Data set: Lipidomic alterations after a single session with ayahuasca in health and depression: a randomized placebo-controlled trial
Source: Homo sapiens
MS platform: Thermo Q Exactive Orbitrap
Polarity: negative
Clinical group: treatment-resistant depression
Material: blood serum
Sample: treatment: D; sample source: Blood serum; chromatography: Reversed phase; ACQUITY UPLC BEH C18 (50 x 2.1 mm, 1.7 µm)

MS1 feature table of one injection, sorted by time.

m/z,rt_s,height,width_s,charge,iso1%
285.0646,5,1.2e5,5,-,-
357.1915,5,1.0e5,4,-,-
379.2518,5,2.0e5,9,-,-
427.0501,5,1.4e5,9,-,-
289.1293,5,1.3e5,14,-,-
229.1444,5,1.0e5,4,-,-
375.1656,6,1.5e5,18,-,-
289.0927,6,1.0e5,4,-,-
176.9500,7,1.0e5,5,-,-
325.3113,8,9.6e4,5,-,-
330.8921,8,4.0e5,5,-,-
208.9243,8,3.1e5,11,-,-
174.9374,8,3.1e5,6,-,-
513.1648,8,3.0e5,5,1,37
418.9075,8,2.2e5,7,-,-
196.9761,8,1.5e5,9,-,-
579.5349,8,1.4e5,3,-,-
486.1361,8,1.3e5,11,-,-
208.8537,8,1.3e5,18,-,-
221.8005,8,1.2e5,19,-,-
465.4309,8,1.1e5,3,-,-
403.1965,8,9.9e4,14,-,-
271.9252,8,9.7e4,5,-,-
261.0977,8,9.3e4,9,-,-
294.1792,8,9.1e4,5,-,-
340.9304,9,4.5e5,4,-,-
191.0196,9,3.3e5,6,-,-
216.9093,9,2.8e5,7,-,-
234.9136,9,2.0e5,7,-,-
262.9531,9,1.9e5,4,-,-
138.9705,9,1.3e5,11,-,-
268.9462,9,1.1e5,8,-,-
143.0349,9,1.1e5,11,-,-
272.9220,9,9.8e4,6,-,-
207.0510,9,9.8e4,4,-,-
117.0557,9,9.3e4,9,-,-
154.9187,10,1.1e5,4,-,-
219.0873,10,9.2e4,22,-,-
163.0248,11,2.3e5,11,-,-
504.8573,11,2.0e5,6,-,-
